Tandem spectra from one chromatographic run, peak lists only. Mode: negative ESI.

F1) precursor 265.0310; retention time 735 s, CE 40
265.0311 : 24.8
247.0164 : 13.2
221.0241 : 23.1
142.9252 : 34.9
133.0189 : 14.8
133.0094 : 100.0
131.0138 : 27.1
120.9503 : 9.7

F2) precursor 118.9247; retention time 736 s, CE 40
118.9248 : 100.0
101.9308 : 1.2
101.9242 : 7.0
99.9257 : 1.7
75.0352 : 0.7
73.0698 : 0.7

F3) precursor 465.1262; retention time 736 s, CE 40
465.1275 : 100.0
421.1217 : 50.7
286.0121 : 36.0
116.9286 : 55.0
106.0621 : 33.2
84.9280 : 37.6
74.0918 : 31.3

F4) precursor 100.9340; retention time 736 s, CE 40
101.0611 : 11.7
100.9340 : 29.2
100.9263 : 17.5
99.9491 : 0.6
99.9262 : 100.0

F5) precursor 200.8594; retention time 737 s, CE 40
200.8596 : 70.7
99.9261 : 100.0
59.0140 : 17.7

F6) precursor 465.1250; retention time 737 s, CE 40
465.1233 : 100.0
421.1176 : 63.2
152.1758 : 40.9
129.9144 : 47.3
116.9285 : 78.0
59.9781 : 43.8

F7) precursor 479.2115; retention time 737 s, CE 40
479.2111 : 58.3
355.9474 : 17.1
339.1940 : 19.5
302.3026 : 100.0
116.9292 : 22.5
82.8870 : 16.2
55.0820 : 18.1

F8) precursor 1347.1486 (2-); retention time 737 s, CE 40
1338.3995 : 73.0
1333.6370 : 57.0
1331.6135 : 100.0
1327.1426 : 87.7
1323.1039 : 99.5
1175.7847 : 56.2
1171.7799 : 73.3
1106.6830 : 53.2
913.2905 : 50.4
611.8721 : 52.0
302.3014 : 82.0
277.2902 : 50.3
258.1103 : 48.4

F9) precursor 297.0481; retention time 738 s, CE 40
297.0479 : 100.0
278.9942 : 18.7
264.9850 : 20.9
241.9926 : 14.8
181.1122 : 13.3
176.0526 : 12.3
149.0100 : 53.0

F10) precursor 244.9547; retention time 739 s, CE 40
244.9553 : 39.6
143.9256 : 8.5
142.9253 : 100.0

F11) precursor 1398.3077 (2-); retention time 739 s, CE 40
1936.0139 : 54.3
1387.6143 : 70.0
1385.3860 : 74.4
1383.7483 : 63.2
1383.3560 : 51.7
1381.0488 : 75.2
1377.2556 : 79.9
1373.6985 : 100.0
1353.2671 : 58.2
1011.2388 : 51.9
852.2111 : 59.5
258.0930 : 55.0

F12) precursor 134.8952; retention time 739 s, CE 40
134.8950 : 100.0
130.8638 : 0.5
117.9195 : 1.7
99.9262 : 5.8

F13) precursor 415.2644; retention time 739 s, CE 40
253.2199 : 43.5
120.0128 : 100.0
100.5832 : 43.3
66.9973 : 44.1
61.5511 : 41.6
56.2464 : 46.3

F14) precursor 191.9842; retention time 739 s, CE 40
132.0131 : 5.6
116.9872 : 5.8
107.9268 : 9.7
88.0319 : 5.9
59.0140 : 100.0

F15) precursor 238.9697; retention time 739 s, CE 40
238.9690 : 7.8
223.0288 : 55.2
194.9051 : 13.6
116.9289 : 26.3
59.0140 : 100.0

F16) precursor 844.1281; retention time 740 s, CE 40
649.2208 : 37.3
606.4017 : 39.8
208.1108 : 38.9
135.0465 : 32.1
129.0674 : 56.9
128.0358 : 100.0
127.0519 : 83.9
110.0253 : 36.7
109.0412 : 41.0
96.0096 : 54.5
87.0568 : 40.7

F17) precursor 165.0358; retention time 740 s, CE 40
145.0298 : 100.0
127.8778 : 24.6
118.9250 : 45.2
117.9886 : 27.6

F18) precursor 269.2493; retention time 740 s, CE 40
269.2494 : 100.0
51.9528 : 13.3

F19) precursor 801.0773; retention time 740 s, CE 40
302.2881 : 56.1
208.1099 : 100.0
176.9546 : 44.4
109.0411 : 66.5
101.0758 : 48.5
96.0092 : 74.2
87.0565 : 81.4

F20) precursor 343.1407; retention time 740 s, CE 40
343.1419 : 100.0
328.9803 : 22.0
177.9038 : 36.2
142.9255 : 46.6
141.9288 : 38.6
122.8918 : 26.8
99.9265 : 37.3
90.0658 : 21.2
69.9695 : 26.4

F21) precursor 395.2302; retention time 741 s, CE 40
333.7124 : 32.8
199.9168 : 35.8
185.5922 : 35.8
76.2643 : 31.9
59.0140 : 100.0

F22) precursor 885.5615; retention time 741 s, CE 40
453.6895 : 59.3
302.2884 : 100.0
299.3152 : 57.1
263.7184 : 49.7
208.1099 : 76.5
129.0675 : 71.3
128.0354 : 64.9
127.0522 : 64.3
96.0095 : 79.3
75.9075 : 60.4
75.1016 : 44.8

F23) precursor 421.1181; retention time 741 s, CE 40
421.1186 : 100.0
302.3023 : 31.3
251.9237 : 29.6
236.8584 : 19.4
235.1060 : 20.4
233.9134 : 24.1
149.1362 : 19.6
73.0771 : 20.8
69.8892 : 20.0

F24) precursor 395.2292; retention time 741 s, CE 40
302.3110 : 100.0
302.2685 : 77.9
300.0576 : 38.9
240.7448 : 33.7
59.0141 : 88.0

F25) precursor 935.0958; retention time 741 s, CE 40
724.6595 : 84.0
388.3829 : 75.3
316.8953 : 67.8
208.1109 : 81.3
128.0357 : 100.0
96.0091 : 97.6
87.0569 : 76.3

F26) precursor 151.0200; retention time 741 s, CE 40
151.0232 : 7.5
136.0167 : 17.8
132.0135 : 27.7
131.0142 : 100.0
59.9278 : 6.3

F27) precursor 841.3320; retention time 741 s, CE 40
583.4641 : 66.5
552.6332 : 68.8
268.9069 : 62.2
149.1439 : 67.6
129.0676 : 61.9
96.0096 : 100.0

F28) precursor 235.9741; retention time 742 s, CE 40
235.9741 : 5.2
191.9844 : 7.8
59.0140 : 100.0

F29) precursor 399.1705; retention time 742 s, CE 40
399.1679 : 8.7
327.1996 : 7.9
312.1733 : 4.6
199.8522 : 6.6
154.9478 : 100.0

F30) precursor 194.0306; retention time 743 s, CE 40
187.8273 : 47.6
130.0172 : 48.0
69.0802 : 52.8
59.0141 : 100.0

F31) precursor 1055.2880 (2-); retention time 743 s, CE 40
1037.2661 : 86.1
1027.2709 : 64.1
1015.8967 : 61.4
729.3779 : 61.9
349.0967 : 47.8
327.1478 : 51.8
302.2862 : 100.0
192.8402 : 60.4
187.9933 : 50.6

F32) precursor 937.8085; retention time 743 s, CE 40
708.7819 : 94.3
353.0785 : 88.8
273.8669 : 89.3
206.1821 : 94.1
183.8093 : 100.0

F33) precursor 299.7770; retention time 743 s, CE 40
299.7765 : 42.6
291.9524 : 10.7
211.2119 : 9.9
199.8520 : 100.0
171.9811 : 9.8
149.1353 : 9.7
125.9137 : 10.8
81.8728 : 10.5

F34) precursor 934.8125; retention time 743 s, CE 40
859.9219 : 21.1
302.2993 : 100.0
251.3150 : 17.9
179.7173 : 19.4
176.3863 : 17.3
156.7041 : 21.2
102.1847 : 17.1
73.8533 : 20.2

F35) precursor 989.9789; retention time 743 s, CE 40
625.8300 : 83.5
515.5921 : 78.8
302.3028 : 93.2
302.2671 : 100.0
291.1498 : 77.1
207.8743 : 71.1
90.9859 : 73.4

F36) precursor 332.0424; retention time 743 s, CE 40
332.0426 : 26.5
314.0323 : 40.3
142.9255 : 100.0
141.9286 : 25.6
139.8861 : 22.3
81.0694 : 20.7
50.0542 : 21.1

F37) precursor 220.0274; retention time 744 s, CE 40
220.0272 : 100.0
202.8519 : 2.9
202.0177 : 2.7
176.0207 : 2.1
161.9361 : 1.8
143.9249 : 5.5
142.9255 : 2.6
118.9258 : 2.7
117.9290 : 4.0
89.0024 : 6.1
88.0059 : 4.8
73.0505 : 2.0

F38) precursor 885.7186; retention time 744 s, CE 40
302.3000 : 100.0
282.8704 : 77.0
196.8225 : 70.5
63.9326 : 75.1

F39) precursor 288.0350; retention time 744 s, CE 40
288.0353 : 100.0
218.7148 : 13.0
142.9259 : 25.7

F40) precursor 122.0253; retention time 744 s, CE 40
122.0251 : 82.4
94.0302 : 100.0
66.0350 : 37.9

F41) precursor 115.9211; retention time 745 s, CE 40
115.9210 : 100.0
99.9261 : 40.2

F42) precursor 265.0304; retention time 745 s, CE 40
265.0314 : 25.3
247.0218 : 8.8
238.9302 : 5.2
221.0235 : 27.7
206.8254 : 6.1
142.9257 : 13.3
133.0094 : 100.0
131.0141 : 21.2

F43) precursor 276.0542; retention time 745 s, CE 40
276.0547 : 35.3
261.8618 : 12.9
243.8503 : 16.6
232.0476 : 27.7
145.0298 : 39.6
144.0332 : 25.8
143.9255 : 12.2
142.9256 : 15.0
131.0139 : 100.0
130.0177 : 69.4
118.0202 : 8.9
65.0738 : 9.4
53.0751 : 7.5

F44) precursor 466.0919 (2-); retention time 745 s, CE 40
372.0352 : 53.6
274.0471 : 61.3
249.6258 : 45.2
247.1287 : 53.2
178.0266 : 61.3
168.8483 : 40.7
167.4967 : 38.8
121.0298 : 100.0
119.0411 : 41.3
118.5543 : 37.6
98.6610 : 37.2
97.2198 : 37.6
95.7545 : 38.1
70.5989 : 39.3
65.4611 : 38.6

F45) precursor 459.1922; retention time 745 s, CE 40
394.5882 : 86.2
177.4620 : 100.0
174.8774 : 84.0
69.9761 : 88.5
59.8919 : 81.2

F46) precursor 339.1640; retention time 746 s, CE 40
339.1642 : 100.0
183.0126 : 39.6
104.1783 : 6.2
88.0664 : 6.3
50.2226 : 5.8

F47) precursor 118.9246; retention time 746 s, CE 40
118.9247 : 100.0
102.9304 : 0.8
101.9308 : 0.7
101.9244 : 4.8
99.9261 : 1.9
95.1327 : 0.5
73.0079 : 0.5

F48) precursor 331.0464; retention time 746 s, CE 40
291.2071 : 11.5
275.0175 : 13.0
262.7055 : 14.0
187.0344 : 12.0
142.9251 : 100.0
141.9295 : 13.7
80.0547 : 11.9
78.9865 : 11.6

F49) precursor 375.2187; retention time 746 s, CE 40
321.8152 : 97.9
193.9775 : 83.2
177.8116 : 84.6
142.9254 : 91.5
129.9160 : 100.0
63.8930 : 87.2
58.0399 : 89.5

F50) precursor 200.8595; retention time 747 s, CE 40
200.8597 : 66.0
99.9261 : 100.0

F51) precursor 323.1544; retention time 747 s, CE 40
316.0435 : 20.5
305.2133 : 22.9
305.1620 : 100.0
142.9249 : 52.6
96.9601 : 70.8
78.9670 : 20.2
76.9700 : 23.9

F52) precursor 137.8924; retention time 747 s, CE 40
137.8921 : 100.0
94.9866 : 11.4
75.0536 : 11.2
50.0098 : 8.8

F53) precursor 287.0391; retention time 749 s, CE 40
287.0393 : 100.0
142.9253 : 40.0
117.6391 : 17.0
67.3028 : 14.5
60.9173 : 17.0
59.2968 : 13.8

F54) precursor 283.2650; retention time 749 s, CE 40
283.2650 : 100.0
112.9520 : 0.5

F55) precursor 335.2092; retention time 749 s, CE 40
335.2105 : 100.0
331.3642 : 15.8
303.1816 : 52.1
287.1513 : 23.1
151.0855 : 14.6
142.9257 : 26.9

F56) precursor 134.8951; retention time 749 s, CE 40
134.8950 : 100.0
99.9262 : 6.0

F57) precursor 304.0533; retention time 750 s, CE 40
302.3005 : 54.1
286.0432 : 91.9
278.0299 : 30.8
258.0815 : 35.3
174.0249 : 65.9
173.0279 : 100.0
129.9066 : 31.0
61.0827 : 30.8

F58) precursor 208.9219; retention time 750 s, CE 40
208.9210 : 11.7
178.9116 : 100.0
145.9501 : 10.7
59.0140 : 15.3

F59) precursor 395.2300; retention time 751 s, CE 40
302.2979 : 54.3
277.4424 : 35.7
117.9289 : 29.0
66.2309 : 29.9
59.0141 : 100.0

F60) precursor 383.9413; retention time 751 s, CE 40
328.4099 : 12.3
230.6910 : 12.2
202.3118 : 10.0
181.8604 : 9.7
140.7662 : 11.1
134.0114 : 11.2
114.1750 : 13.4
91.4477 : 10.8
59.0140 : 100.0
55.6176 : 10.8

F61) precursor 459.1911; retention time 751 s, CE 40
154.9481 : 100.0
149.1308 : 53.0
101.1406 : 64.5
59.0132 : 53.3

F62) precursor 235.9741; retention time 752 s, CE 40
235.9743 : 5.1
191.9846 : 7.9
59.0140 : 100.0

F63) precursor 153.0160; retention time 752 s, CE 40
153.0166 : 20.8
138.1668 : 5.4
133.0098 : 100.0
104.7944 : 5.3
101.4554 : 5.4
65.3862 : 5.9
60.1720 : 5.0

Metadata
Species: Mus musculus
Acquired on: Thermo Q Exactive HF hybrid Orbitrap
Study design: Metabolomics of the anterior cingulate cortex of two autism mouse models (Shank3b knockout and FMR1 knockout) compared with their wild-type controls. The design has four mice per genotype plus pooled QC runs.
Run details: genotype: Shank3b knockout; material: anterior cingulate cortex; chromatography: Reversed phase; Thermo Hypersil GOLD aQ (100 x 2.1mm,1.9um); treatment: KO
Study: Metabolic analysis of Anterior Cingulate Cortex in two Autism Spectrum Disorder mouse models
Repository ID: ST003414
